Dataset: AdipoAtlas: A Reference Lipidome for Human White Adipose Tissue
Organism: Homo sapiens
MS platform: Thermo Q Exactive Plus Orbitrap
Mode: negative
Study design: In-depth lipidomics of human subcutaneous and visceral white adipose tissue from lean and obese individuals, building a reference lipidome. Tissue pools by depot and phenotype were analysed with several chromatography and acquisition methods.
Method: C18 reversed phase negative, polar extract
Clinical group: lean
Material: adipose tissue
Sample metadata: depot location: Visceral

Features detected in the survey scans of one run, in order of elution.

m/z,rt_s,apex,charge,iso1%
110.934,975,1.2e5,-,-
714.508,975,4.3e4,1,48
696.497,975,3.5e4,1,37
158.975,976,5.4e5,-,-
818.534,976,4.8e4,1,47
764.523,977,8.9e5,1,47
134.866,978,8.5e5,-,-
877.523,979,9.2e4,1,53
883.540,980,3.5e5,1,46
790.539,980,3.0e5,1,52
850.625,980,1.6e5,1,52
808.550,980,1.2e5,-,-
951.527,980,1.0e5,1,47
805.524,980,5.7e4,-,-
659.513,980,5.2e4,1,36
945.510,980,4.9e4,1,51
747.601,980,4.7e4,-,-
747.530,980,4.6e4,1,40
781.631,980,6.5e4,-,-
1485.203,980,3.6e4,1,72
918.612,982,4.7e4,1,58
226.966,982,1.5e5,-,-
818.516,983,1.0e5,-,-
384.935,983,3.7e4,-,-
157.012,985,9.3e4,-,-
108.935,986,1.5e5,-,-
178.978,986,2.5e5,1,4
819.519,986,5.1e4,-,-
750.528,987,1.1e6,1,41
861.549,987,1.2e5,1,48
762.507,987,1.2e5,1,51
912.519,987,8.7e4,1,57
206.972,987,2.9e5,-,-
108.935,989,1.4e5,-,-
100.905,989,1.7e5,-,-
556.494,989,5.2e4,-,-
814.560,989,3.9e4,-,-
773.581,990,6.1e5,1,45
720.497,990,4.2e5,1,51
844.531,990,3.4e5,1,46
746.513,990,1.7e5,-,-
784.549,990,1.2e5,1,44
810.565,990,6.9e4,1,53
841.568,990,6.1e4,-,-
477.358,990,5.9e4,-,-
695.525,990,5.6e4,-,-
836.580,991,3.6e4,1,68
158.978,992,3.0e5,-,-
206.972,993,2.5e5,-,-
726.508,994,4.2e4,-,-
885.549,994,6.5e5,1,53
894.547,994,5.5e5,1,46
744.563,994,2.6e5,1,50
829.569,994,1.6e5,1,20
962.534,994,1.4e5,-,-
226.966,994,7.7e4,-,-
956.517,994,4.0e4,1,59
1030.522,995,3.8e4,1,61
108.935,995,1.3e5,-,-
139.007,996,1.9e5,1,6
988.550,996,5.0e4,1,46
740.523,997,3.1e5,1,47
920.563,997,2.0e5,1,48
963.538,997,7.8e4,-,-
816.531,997,6.0e4,1,55
767.542,997,5.6e4,-,-
953.536,997,3.9e4,-,-
121.029,998,7.8e4,-,-
132.868,998,1.0e6,-,-
617.510,998,4.9e4,-,-
139.007,999,1.7e5,-,-
115.920,999,9.2e4,-,-
461.363,1000,3.0e5,-,-
590.492,1000,2.3e5,1,32
100.905,1000,1.3e5,-,-
794.534,1000,1.0e5,1,52
878.591,1000,9.3e4,-,-
644.547,1000,6.6e4,-,-
600.500,1000,4.5e4,-,-
668.508,1000,1.6e5,1,35
747.518,1000,1.4e5,1,39
555.517,1000,1.2e5,1,21
603.530,1000,1.1e5,-,-
766.539,1000,1.0e5,-,-
761.581,1000,8.6e4,1,51
580.511,1000,4.7e4,1,52
688.492,1000,4.4e4,-,-
462.367,1002,1.0e5,-,-
696.497,1002,6.1e4,1,47
820.550,1002,5.9e4,1,40
879.594,1002,4.8e4,-,-
803.602,1002,3.4e4,-,-
554.513,1002,2.7e5,-,-
165.041,1003,4.6e4,-,-
121.029,1003,7.9e4,-,-
100.904,1004,1.2e5,-,-
802.521,1004,7.7e4,-,-
313.078,1004,3.9e4,-,-
100.904,1004,8.6e4,-,-
239.059,1005,4.5e4,-,-
742.538,1007,8.8e4,1,55
932.518,1007,7.7e4,1,47
689.558,1007,3.8e4,-,-
749.581,1008,1.2e6,1,43
870.547,1008,9.3e5,1,46
132.868,1008,8.5e5,-,-
568.494,1008,3.2e5,1,34
738.508,1008,2.4e5,1,49
764.523,1008,1.9e5,1,46
792.531,1008,1.0e5,1,47
834.565,1008,7.3e4,1,50
200.642,1008,5.0e4,-,-
115.021,1010,7.7e4,-,-
139.007,1012,1.7e5,-,-
115.920,1013,8.4e4,-,-
226.966,1013,5.1e4,-,-
770.533,1014,9.2e4,1,41
817.569,1014,7.3e4,1,59
819.549,1014,4.1e4,-,-
854.523,1014,3.9e4,-,-
139.007,1014,1.8e5,1,5
860.518,1014,4.1e4,-,-
940.541,1014,3.7e4,-,-
711.493,1015,4.1e4,-,-
1000.505,1015,3.6e4,-,-
132.868,1016,1.0e6,-,-
206.972,1016,2.8e5,-,-
108.935,1016,1.3e5,-,-
100.905,1017,1.4e5,-,-
598.505,1018,5.1e4,1,54
132.868,1018,1.2e6,-,-
134.865,1018,5.8e5,-,-
714.507,1018,4.3e5,1,44
158.978,1018,3.5e5,-,-
740.523,1018,3.2e5,1,46
938.535,1018,2.4e5,1,46
226.966,1018,1.2e5,-,-
758.533,1018,7.6e4,-,-
1006.521,1018,7.2e4,1,50
160.976,1018,5.3e4,-,-
808.511,1018,4.2e4,-,-
746.513,1020,4.2e5,1,50
716.514,1020,4.7e4,-,-
782.494,1020,4.4e4,1,44
814.499,1020,3.9e4,-,-
763.588,1021,3.6e4,-,-
761.581,1023,3.0e5,1,51
158.975,1023,1.1e5,-,-
772.528,1023,9.8e4,-,-
862.596,1024,3.7e4,1,62
808.549,1025,1.3e5,1,56
734.534,1025,1.2e5,1,35
773.532,1025,9.4e4,-,-
786.528,1025,4.8e4,-,-
139.007,1026,1.8e5,-,-
566.515,1030,3.8e5,1,36
627.464,1030,4.0e4,-,-
864.586,1030,3.9e4,-,-
184.007,1030,1.9e5,-,-
865.591,1031,5.7e5,1,52
790.560,1031,4.2e5,1,46
796.598,1031,4.0e5,-,-
854.591,1031,3.5e5,1,55
764.544,1031,3.4e5,1,49
760.549,1031,2.8e5,1,44
206.972,1031,2.5e5,-,-
896.563,1031,2.5e5,1,51
139.007,1031,2.3e5,-,-
933.578,1031,1.8e5,1,53
837.584,1031,1.5e5,-,-
879.556,1031,7.2e4,1,34
920.563,1031,3.7e4,-,-
102.902,1031,6.4e4,-,-
965.554,1031,4.9e4,1,31
927.561,1031,4.5e4,1,47
132.868,1032,1.2e6,-,-
836.580,1034,3.1e5,-,-
878.552,1034,1.4e5,-,-
592.531,1034,6.4e4,1,45
1001.566,1034,5.2e4,-,-
256.955,1034,5.1e4,-,-
838.587,1034,4.8e4,-,-
858.546,1034,4.3e4,1,51
964.550,1034,8.2e4,-,-
946.539,1034,5.3e4,1,49
898.570,1034,3.8e4,-,-
922.578,1034,3.7e4,-,-
108.935,1035,1.3e5,-,-
904.568,1035,4.4e4,1,46
206.972,1035,2.9e5,-,-
226.966,1035,1.5e5,-,-
157.012,1036,8.5e4,-,-
178.978,1037,2.2e5,-,-
784.549,1037,1.1e5,1,45
840.575,1037,9.5e4,1,58
248.960,1037,3.4e5,-,-
764.523,1037,1.2e5,1,50
709.551,1037,1.1e5,1,39
754.538,1037,3.7e4,-,-
134.865,1038,6.8e5,-,-
164.927,1038,4.8e4,-,-
158.978,1038,4.1e5,-,-
180.973,1038,1.9e5,-,-
294.953,1038,6.4e4,-,-
226.966,1040,1.5e5,-,-
653.480,1041,3.5e4,1,44
690.508,1042,6.3e4,-,-
858.487,1042,8.9e4,1,60
838.561,1042,4.3e4,-,-
926.475,1042,3.5e4,1,62
790.500,1043,3.0e5,1,54
816.555,1043,4.4e4,1,57
263.877,1043,4.3e4,-,-
736.550,1043,4.0e4,1,53
672.497,1043,9.8e4,1,39
884.503,1043,4.9e4,1,48
187.942,1043,3.8e4,-,-
691.511,1043,3.4e4,-,-
816.516,1046,1.6e5,1,51
906.584,1046,5.5e4,-,-
614.536,1046,4.1e4,-,-
838.596,1047,4.2e5,1,54
206.972,1047,2.5e5,-,-
818.583,1047,3.9e4,-,-
854.552,1049,5.2e5,1,42
139.007,1049,2.2e5,-,-
880.568,1049,1.4e5,1,56
812.581,1049,1.1e6,1,54
572.481,1049,5.3e5,1,36
922.540,1049,1.8e5,1,49
774.544,1049,9.0e4,1,66
608.506,1049,8.0e4,1,43
762.565,1049,7.7e4,1,46
990.527,1049,6.2e4,1,65
626.536,1049,5.6e4,1,43
916.523,1049,4.0e4,1,50
817.579,1050,1.8e5,-,-
599.500,1050,1.4e5,1,40
650.497,1050,1.2e5,1,42
536.503,1050,7.9e4,-,-
160.976,1050,6.8e4,-,-
948.555,1050,5.6e4,1,46
254.917,1051,3.4e4,-,-
129.976,1052,4.8e4,-,-
206.972,1053,2.4e5,-,-
226.966,1053,1.5e5,-,-
362.941,1053,5.3e4,-,-
816.575,1053,3.1e5,-,-
316.948,1053,2.0e5,1,8
304.914,1055,4.1e4,-,-
378.918,1056,1.1e5,1,9
134.865,1056,7.2e5,-,-
115.920,1056,1.4e5,-,-
834.487,1056,1.2e5,-,-
743.542,1056,6.8e4,-,-
884.563,1056,4.5e4,-,-
778.538,1056,4.2e4,-,-
842.591,1056,3.9e4,-,-
724.528,1057,7.8e5,1,45
242.943,1057,2.8e5,-,-
158.975,1057,1.7e5,-,-
860.503,1057,3.4e4,1,51
766.500,1057,3.6e5,1,40
100.905,1057,1.3e5,-,-
186.929,1057,4.6e4,-,-
452.922,1057,4.1e4,-,-
824.581,1057,4.1e4,1,57
629.511,1058,1.7e5,1,38
310.931,1058,1.5e5,1,7
742.539,1058,1.4e5,-,-
384.935,1058,7.9e4,-,-
102.957,1058,6.9e4,-,-
446.905,1058,5.8e4,-,-
239.059,1058,5.5e4,-,-
902.475,1058,5.2e4,-,-
602.492,1059,9.4e5,1,36
879.594,1059,2.7e5,1,26
681.511,1059,1.0e5,1,28
792.516,1059,9.8e4,1,47
946.578,1059,6.0e4,1,65
882.584,1059,5.1e4,-,-
835.491,1059,5.0e4,1,38
134.865,1059,7.1e5,-,-
1266.034,1059,4.9e4,1,105
726.498,1059,4.4e4,-,-
794.561,1059,4.1e4,-,-
612.546,1059,4.0e4,-,-
657.550,1059,3.4e4,-,-
609.529,1060,1.0e5,1,27
160.976,1060,5.2e4,-,-
680.508,1061,2.6e5,-,-
788.581,1061,8.7e5,1,46
878.591,1061,4.9e5,-,-
814.597,1061,4.8e5,1,52
792.554,1061,3.3e5,1,50
139.007,1061,2.5e5,-,-
608.526,1061,2.5e5,-,-
856.568,1061,9.0e4,1,46
638.516,1061,8.6e4,-,-
656.547,1061,8.1e4,-,-
844.587,1061,7.9e4,-,-
766.538,1061,5.2e4,-,-
911.571,1061,4.4e4,1,52
843.583,1063,1.5e5,-,-
914.534,1063,4.6e4,1,51
1008.537,1063,3.4e4,-,-
112.985,1066,1.0e6,-,-
846.547,1066,2.4e5,1,51
139.007,1066,1.9e5,-,-
715.572,1066,5.0e4,1,55
737.531,1066,4.8e4,-,-
801.585,1066,3.6e4,1,53
827.628,1067,4.1e4,-,-
206.972,1067,1.6e5,-,-
100.905,1067,1.2e5,-,-
121.029,1067,8.6e4,1,9
736.528,1068,9.9e4,-,-
790.539,1068,7.8e4,-,-
744.553,1069,7.5e4,-,-
791.542,1070,3.5e4,-,-
160.976,1071,3.5e4,-,-
100.905,1071,1.2e5,-,-
874.569,1071,1.0e5,1,23
745.555,1071,4.6e4,-,-
872.563,1072,7.8e5,-,-
139.007,1072,2.0e5,-,-
184.007,1072,2.0e5,-,-
206.972,1072,1.9e5,-,-
794.546,1072,9.5e4,1,59
201.146,1072,4.2e4,-,-
718.537,1072,4.1e4,-,-
772.549,1072,4.0e4,1,56
816.582,1072,3.8e4,-,-
115.920,1073,8.1e4,-,-
873.566,1073,3.7e5,-,-
748.528,1073,2.6e5,1,57
800.581,1073,7.0e4,-,-
934.533,1073,6.7e4,-,-
581.525,1073,6.2e4,-,-
596.525,1073,3.5e4,1,41
768.554,1075,2.2e5,-,-
822.565,1075,8.1e4,-,-
160.976,1075,3.7e4,-,-
115.920,1076,7.9e4,-,-
139.007,1076,2.0e5,-,-
108.935,1077,1.2e5,-,-
584.525,1078,3.3e5,1,43
801.612,1078,2.8e5,1,54
940.550,1078,1.2e5,-,-
769.558,1078,1.2e5,-,-
726.534,1078,5.7e4,-,-
775.549,1078,4.6e4,1,51
823.568,1078,4.3e4,-,-
139.007,1078,1.8e5,-,-
924.586,1081,4.1e4,1,37
742.539,1081,3.2e5,-,-
716.523,1083,4.9e5,1,45
922.578,1083,2.4e5,1,55
206.972,1083,2.3e5,-,-
880.607,1083,1.9e5,1,55
743.542,1083,1.6e5,1,22
712.528,1083,1.1e5,1,41
990.565,1083,6.6e4,1,58
226.966,1083,6.6e4,-,-
788.544,1083,6.4e4,-,-
941.553,1083,6.4e4,-,-
139.007,1084,2.0e5,-,-
857.610,1084,1.3e5,-,-
784.510,1084,4.3e4,1,54
790.560,1084,3.8e4,-,-
772.594,1084,3.8e4,-,-
158.978,1085,3.4e5,-,-
736.528,1085,1.3e5,1,37
858.613,1085,3.4e4,-,-
108.935,1086,1.1e5,-,-
853.643,1088,3.7e4,1,57
766.539,1089,1.0e6,1,51
146.961,1089,9.3e4,-,-
834.526,1089,8.0e4,1,57
628.552,1089,7.7e4,1,41
798.565,1089,4.6e4,1,69
139.007,1090,2.1e5,1,6
108.935,1090,1.2e5,-,-
597.529,1091,4.3e4,-,-
830.632,1092,5.3e4,1,46
139.007,1093,2.0e5,-,-
898.578,1094,1.0e6,1,50
158.978,1094,3.4e5,-,-
792.575,1094,1.5e5,1,52
967.569,1094,1.5e5,1,34
820.562,1094,1.1e5,1,44
596.526,1094,8.9e4,-,-
960.549,1094,6.4e4,-,-
888.550,1094,5.2e4,-,-
770.569,1094,4.5e4,1,56
132.868,1096,1.0e6,-,-
134.865,1096,5.5e5,-,-
206.972,1096,2.8e5,-,-
830.632,1097,3.8e4,-,-
752.550,1097,3.7e4,-,-
